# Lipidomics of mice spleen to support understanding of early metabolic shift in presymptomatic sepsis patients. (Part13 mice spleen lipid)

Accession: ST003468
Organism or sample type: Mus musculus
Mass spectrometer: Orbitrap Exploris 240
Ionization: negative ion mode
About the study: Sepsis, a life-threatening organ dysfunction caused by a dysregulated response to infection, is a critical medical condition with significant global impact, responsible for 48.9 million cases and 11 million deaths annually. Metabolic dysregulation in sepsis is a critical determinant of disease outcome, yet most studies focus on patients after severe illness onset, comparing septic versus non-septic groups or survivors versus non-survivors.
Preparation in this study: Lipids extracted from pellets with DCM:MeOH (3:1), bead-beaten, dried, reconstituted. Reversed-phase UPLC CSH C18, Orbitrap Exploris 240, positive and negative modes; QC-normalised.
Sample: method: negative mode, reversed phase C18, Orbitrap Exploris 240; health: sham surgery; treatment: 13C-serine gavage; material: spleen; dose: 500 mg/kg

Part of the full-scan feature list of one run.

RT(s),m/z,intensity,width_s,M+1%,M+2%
367,1026.114,2.7e5,3,-,-
367,683.173,8.2e5,5,-,-
367,685.171,4.4e5,5,51,-
367,639.127,3.0e5,3,-,-
367,965.109,2.5e5,10,-,-
367,597.120,2.4e5,3,-,-
368,825.547,2.3e5,5,-,-
368,317.072,1.9e5,6,-,-
368,952.174,9.8e5,11,30,-
368,226.025,5.4e5,6,-,-
368,982.079,5.1e5,12,-,-
368,923.106,3.9e5,8,57,-
368,912.196,3.1e5,8,-,-
368,857.206,2.3e5,3,-,-
369,907.210,5.1e5,7,-,-
369,931.134,5.1e5,9,-,-
369,1018.086,5.0e5,12,-,-
369,972.097,4.2e5,12,-,-
369,989.208,3.9e5,8,72,-
369,980.078,3.5e5,14,-,-
369,1027.116,3.4e5,5,86,64
369,655.158,3.3e5,5,-,-
369,219.307,2.9e5,5,-,-
369,820.510,2.6e5,7,-,-
369,227.493,2.4e5,8,-,-
369,378.918,2.4e5,10,-,-
369,993.188,2.1e5,9,-,-
370,945.203,9.4e5,8,87,-
370,736.492,6.3e5,6,-,-
370,203.074,6.0e5,8,-,-
370,932.134,5.2e5,9,-,-
370,859.206,2.8e5,7,-,-
370,1045.118,2.4e5,8,-,-
370,953.122,8.6e5,6,80,60
370,994.047,7.8e5,14,71,-
370,288.936,4.9e5,9,-,-
370,997.046,4.1e5,12,-,-
370,911.195,4.1e5,5,-,-
370,656.159,3.5e5,6,-,-
370,339.200,3.1e5,11,-,-
370,1020.082,3.1e5,5,-,-
370,1007.148,2.5e5,5,-,-
371,803.105,1.2e6,4,-,-
371,804.106,1.1e6,5,58,-
371,906.210,1.0e6,6,-,-
371,902.215,5.9e5,7,-,-
371,885.209,5.0e5,5,-,-
371,922.105,4.6e5,6,-,-
371,913.192,4.2e5,6,-,-
371,956.124,3.4e5,12,-,-
371,201.071,3.4e5,7,-,-
371,243.053,3.3e5,3,-,-
371,921.179,3.1e5,11,-,-
371,219.557,2.7e5,6,-,-
372,981.077,5.0e5,13,-,-
372,921.104,4.1e5,9,-,-
372,864.164,2.2e5,6,-,-
372,1016.167,2.0e5,5,-,-
372,570.846,1.9e5,10,-,-
372,992.048,5.9e5,14,73,-
372,997.160,4.3e5,9,69,-
372,825.552,2.6e5,6,-,-
373,979.077,4.5e5,13,-,-
373,1019.083,3.9e5,12,-,-
373,930.132,2.4e5,3,-,-
374,863.163,2.9e5,10,-,-
374,973.100,2.2e5,4,-,-
374,1017.086,4.5e5,12,-,-
374,865.162,1.6e5,4,-,-
375,823.549,7.6e5,8,57,-
375,996.046,6.4e5,15,-,-
375,954.076,2.1e5,3,-,-
376,294.885,1.6e5,5,-,-
377,773.068,5.2e5,6,61,71
377,742.155,4.2e5,9,-,-
377,744.150,2.4e5,7,58,-
377,767.096,2.1e5,7,-,-
377,771.518,1.7e5,9,-,-
378,769.147,2.8e5,5,-,-
378,773.203,2.1e5,7,-,-
378,816.070,8.4e5,3,57,-
378,771.147,6.2e5,7,75,84
378,806.042,5.2e5,7,-,-
378,834.116,5.1e5,4,-,-
378,843.147,3.9e5,5,-,-
378,1420.262,3.8e5,3,124,-
378,835.048,3.7e5,5,-,-
378,832.118,3.2e5,7,-,-
378,249.978,3.1e5,20,-,-
378,844.014,2.3e5,5,-,-
378,869.050,2.2e5,6,-,-
378,801.548,2.2e5,10,-,-
378,790.073,2.0e5,4,-,-
378,843.070,1.8e5,7,-,-
378,845.147,1.6e5,7,-,-
379,639.127,5.1e5,7,67,46
379,751.162,3.4e5,7,-,-
379,743.151,3.4e5,5,-,-
379,768.188,2.8e5,8,77,66
379,753.540,2.7e5,8,-,-
379,878.077,2.5e5,8,-,-
379,846.011,2.4e5,5,-,-
379,841.070,2.3e5,8,-,-
380,1368.351,1.0e6,5,112,88
380,755.175,9.9e5,8,74,46
380,1367.351,7.3e5,5,-,-
380,730.246,4.3e5,6,-,-
380,871.533,3.5e5,7,73,-
380,870.046,2.8e5,7,48,-
380,720.107,2.3e5,7,-,-
380,814.194,2.2e5,5,-,-
380,868.131,2.1e5,4,-,-
380,765.097,1.9e5,7,-,-
380,888.050,1.7e5,6,-,-
381,750.165,6.1e5,8,-,-
381,896.154,5.5e5,7,65,-
381,831.043,5.3e5,7,64,80
381,868.048,3.4e5,7,-,-
381,807.042,3.2e5,7,-,-
381,804.102,2.7e5,5,-,-
381,813.192,2.5e5,7,-,-
381,857.129,2.3e5,5,-,-
381,842.072,1.7e5,5,-,-
382,962.077,1.0e6,9,65,48
382,942.022,7.4e5,6,76,-
382,1020.018,3.8e5,6,54,44
382,805.103,3.2e5,5,53,-
382,1007.147,3.1e5,9,-,-
382,894.547,3.0e5,7,50,-
382,833.119,2.6e5,6,-,-
382,929.131,2.4e5,5,-,-
382,843.540,2.1e5,5,-,-
382,956.517,1.7e5,6,-,-
382,952.051,1.5e6,9,79,87
382,933.125,1.2e6,11,75,74
382,944.020,9.4e5,6,64,52
382,853.134,4.4e5,6,83,105
382,880.153,4.0e5,5,69,58
382,1009.127,3.8e5,6,94,69
382,812.545,3.0e5,7,-,-
382,932.147,2.5e5,6,-,-
382,803.102,2.4e5,7,-,-
382,1018.020,2.4e5,7,73,-
383,1038.079,1.7e5,5,78,71
383,877.128,1.7e5,10,-,-
383,1028.049,3.8e5,7,78,100
384,221.025,2.6e5,15,-,-
384,1008.149,1.7e5,7,-,-
384,808.512,1.5e5,8,-,-
385,221.842,4.1e5,8,-,-
385,299.002,1.8e5,7,-,-
385,255.822,1.6e5,8,-,-
385,256.955,3.8e5,11,-,-
385,341.049,2.4e5,11,-,-
385,229.921,1.6e5,8,-,-
386,219.845,6.1e5,8,-,-
386,210.950,4.4e5,11,-,-
386,207.837,3.8e5,7,-,-
386,215.868,2.5e5,8,-,-
386,493.242,1.9e5,10,-,-
386,217.865,1.5e5,7,-,-
387,205.840,3.5e5,7,-,-
387,778.044,1.8e5,4,69,107
387,769.148,2.2e5,5,60,-
387,502.137,1.6e5,7,25,-
391,773.533,9.8e5,8,-,-
391,863.163,7.4e5,6,83,-
391,869.554,1.0e6,6,83,-
391,771.145,8.7e5,9,48,-
391,750.164,7.2e5,8,-,-
391,754.176,6.5e5,7,-,-
391,843.147,6.0e5,8,-,-
391,774.144,3.6e5,5,-,-
392,1421.263,1.1e6,6,-,-
392,662.109,9.0e5,7,68,-
392,804.140,8.2e5,6,-,-
392,833.044,8.2e5,6,-,-
392,841.072,7.8e5,7,81,60
392,725.143,7.2e5,8,-,-
392,766.096,6.8e5,5,-,-
392,1420.260,6.3e5,6,-,-
392,834.117,5.7e5,7,-,-
392,871.045,5.4e5,7,-,-
392,832.043,5.3e5,7,-,-
392,835.045,3.4e5,3,-,-
393,567.088,7.1e5,8,-,-
393,806.041,6.7e5,5,67,-
393,896.082,5.9e5,7,77,-
393,774.537,5.6e5,5,-,-
393,751.159,1.1e6,7,55,45
393,523.081,1.1e6,7,36,-
393,878.077,9.6e5,7,69,-
393,868.048,8.6e5,8,-,-
393,773.143,7.4e5,6,-,-
393,826.100,6.4e5,8,-,-
394,816.071,1.3e6,8,62,-
394,831.043,8.9e5,7,-,-
394,1422.261,8.9e5,7,103,60
394,612.133,7.1e5,5,55,-
394,876.574,4.8e5,5,-,-
394,568.088,4.7e5,7,-,-
394,769.189,4.5e5,6,-,-
394,227.495,3.6e5,8,-,-
394,569.087,3.4e5,7,-,-
395,611.132,9.4e5,6,-,-
395,869.049,7.9e5,8,-,-
395,203.074,7.7e5,7,-,-
395,201.071,4.9e5,8,-,-
395,849.118,4.8e5,10,-,-
395,689.168,8.7e5,7,-,-
395,781.069,6.1e5,8,-,-
395,818.018,4.6e5,5,-,-
396,827.100,6.3e5,8,-,-
396,880.075,5.9e5,8,-,-
396,844.145,4.7e5,4,64,-
397,842.146,8.9e5,8,-,-
397,592.193,6.3e5,3,-,-
398,805.104,9.0e5,6,50,-
398,590.197,5.0e5,7,-,-
398,555.230,3.3e5,4,-,-
398,571.192,5.5e5,6,-,-
398,205.840,4.5e5,8,-,-
398,570.199,3.3e5,5,-,-
398,624.205,2.6e5,5,-,-
398,626.202,1.6e5,6,-,-
399,352.853,4.1e5,3,-,-
399,544.193,3.9e5,6,36,-
399,288.936,3.6e5,10,-,-
399,880.213,3.0e5,11,54,-
399,978.131,2.7e5,3,-,-
399,977.133,2.5e5,4,-,-
399,491.359,1.8e5,12,-,-
399,231.932,1.5e5,3,-,-
400,249.978,8.8e5,4,-,-
400,235.926,8.6e5,5,-,-
400,215.868,8.1e5,6,-,-
400,239.949,6.5e5,6,-,-
400,225.897,6.2e5,6,-,-
400,217.866,5.7e5,6,-,-
400,599.228,4.2e5,4,-,-
400,229.921,3.7e5,7,-,-
400,560.212,3.6e5,5,-,-
400,339.200,3.4e5,6,-,-
400,566.247,3.2e5,3,-,-
400,420.840,2.9e5,3,36,-
400,530.269,2.8e5,3,-,-
400,365.884,2.4e5,5,-,-
400,241.946,2.1e5,6,-,-
400,252.927,1.6e5,5,-,-
400,547.322,1.1e6,5,28,8
400,221.025,1.0e6,12,-,-
400,569.195,6.3e5,7,-,-
400,953.122,5.9e5,8,91,81
400,421.226,5.4e5,5,24,-
400,610.254,5.3e5,5,39,39
400,242.943,5.3e5,25,-,-
400,311.169,5.2e5,8,-,-
400,531.350,3.1e5,5,38,-
400,486.279,2.9e5,3,-,-
400,231.918,2.6e5,6,-,-
400,227.895,2.5e5,5,-,-
400,485.273,2.4e5,3,-,-
400,514.276,2.3e5,3,50,-
400,604.219,2.2e5,3,-,-
400,609.258,1.7e5,4,-,-
400,239.903,1.7e5,15,-,-
400,314.078,1.6e5,10,-,-
401,590.333,4.2e5,5,-,-
401,878.127,3.6e5,7,83,45
401,877.126,3.5e5,8,-,-
401,545.346,3.2e5,5,31,-
401,310.931,2.2e5,6,-,-
401,297.153,2.1e5,11,-,-
401,885.549,2.0e5,8,50,-
401,248.960,1.9e5,6,-,-
401,563.334,1.7e5,5,-,-
401,931.678,1.6e5,4,58,-
401,246.852,1.6e5,5,-,-
402,967.174,3.2e5,6,86,91
402,371.066,1.9e5,6,-,-
402,343.994,1.8e5,7,-,-
402,738.541,1.6e5,8,-,-
402,297.047,2.0e5,11,-,-
403,313.078,6.8e5,11,-,-
403,352.853,4.0e5,3,-,-
404,1095.219,1.5e5,6,81,77
404,946.514,1.7e5,8,-,-
404,1013.496,1.7e5,8,-,-
405,877.523,5.8e5,8,51,17
405,737.537,3.9e5,9,-,-
405,883.540,2.7e5,8,50,-
405,799.526,1.8e5,7,-,-
406,815.552,9.9e5,8,51,14
406,892.488,1.8e5,9,-,-
406,893.492,1.7e5,8,37,-
406,727.107,1.4e6,6,67,53
406,945.510,3.2e5,8,-,-
406,799.137,2.8e5,13,78,-
406,803.195,1.8e5,10,72,57
406,805.524,1.7e5,8,-,-
407,962.079,7.0e5,6,81,63
407,909.550,6.5e5,6,51,21
407,933.126,6.4e5,7,74,57
407,818.066,3.1e5,15,68,69
407,853.135,2.1e5,5,-,-
407,855.133,2.0e5,5,56,46
407,854.135,1.9e5,5,-,-
407,880.153,1.6e5,5,-,-
407,764.555,1.5e5,9,-,-
408,952.051,4.6e5,6,89,96
408,968.101,3.7e5,16,-,-
408,948.178,3.5e5,22,84,-
408,932.134,4.0e5,12,-,-
408,967.103,2.7e5,15,-,-
408,976.132,2.6e5,12,-,-
409,918.547,5.3e5,9,46,20
409,738.507,4.7e5,7,47,-
410,803.104,1.2e6,12,78,-
410,897.152,8.5e5,13,46,-
410,980.517,2.9e5,7,50,23
410,986.534,1.7e5,7,51,-
411,929.132,6.4e5,11,78,100
411,956.151,5.5e5,11,77,75
411,947.177,3.8e5,23,-,-
411,801.131,2.3e5,13,58,-
411,969.101,2.1e5,15,78,40
411,950.176,1.8e5,25,-,-
411,840.531,1.7e5,8,-,-
412,966.103,3.1e5,23,-,-
412,1028.050,8.9e5,9,83,95
412,1038.078,6.7e5,9,80,73
412,958.072,2.9e5,16,66,59
412,956.071,2.3e5,20,74,-
412,1026.067,2.0e5,16,84,-
413,770.512,6.7e5,8,50,17
413,1020.018,3.9e5,9,67,50
413,1018.022,2.9e5,8,87,-
413,1011.129,6.1e5,10,58,29
413,818.516,2.2e5,8,40,15
414,341.049,2.9e5,30,-,-
419,261.892,2.4e5,31,-,-
419,1102.068,1.7e5,11,89,108
419,810.528,2.6e5,9,60,26
420,782.637,1.3e6,8,47,13
420,1083.155,2.1e5,12,70,66
420,1082.167,1.6e5,14,-,-
421,967.173,2.4e5,15,93,95
421,877.578,4.8e5,9,-,-
422,877.123,3.5e5,11,82,84
422,255.822,2.4e5,22,-,-
422,1081.166,1.8e5,14,-,-
423,219.845,8.8e5,25,-,-
423,876.575,8.8e5,10,-,-
423,221.842,6.0e5,26,-,-
423,856.510,5.2e5,8,53,17
423,918.481,3.6e5,8,56,18
423,986.468,2.1e5,9,58,25
423,492.109,2.1e5,22,27,98
423,979.450,1.7e5,8,46,-
423,878.581,1.7e5,10,25,-
424,257.819,2.3e5,20,-,-
424,924.498,1.8e5,8,48,17
425,836.581,4.2e5,9,51,14
426,207.837,4.1e5,24,-,-
427,902.591,4.5e5,9,58,14
429,886.060,7.2e5,5,79,-
429,959.097,1.6e5,8,-,-
430,888.058,1.2e6,5,55,51
430,920.166,2.8e5,7,81,82
430,906.502,2.5e5,8,46,26
430,894.091,2.1e5,9,69,-
430,710.193,2.1e5,6,44,95
430,950.068,1.6e5,8,63,-
431,916.146,1.1e6,8,71,59
431,859.198,5.1e5,7,69,72
431,844.531,4.4e5,8,46,15
431,956.102,3.3e5,8,70,89
431,720.222,3.0e5,8,49,55
431,701.297,2.6e5,7,42,24
431,931.202,1.9e5,6,58,37
431,952.053,1.8e5,6,92,85
431,901.245,1.8e5,6,71,65
431,930.199,1.8e5,8,-,-
431,855.133,1.6e5,9,-,-
431,815.232,2.9e5,8,82,55
431,946.071,2.7e5,8,67,104
431,934.131,1.9e5,8,71,31
431,766.515,1.6e5,8,48,46
432,904.125,1.9e5,8,74,-
433,919.146,2.9e5,8,-,-
433,931.146,2.5e5,8,94,-
433,1008.147,2.2e5,8,-,-
433,937.177,1.8e5,8,82,80
433,933.135,2.9e5,8,-,-
433,736.492,2.7e5,7,47,-
433,1009.143,2.4e5,7,-,-
434,863.160,4.2e5,9,86,71
435,817.158,1.0e6,9,71,72
435,727.107,5.6e5,9,64,53
435,804.105,3.7e5,7,72,40
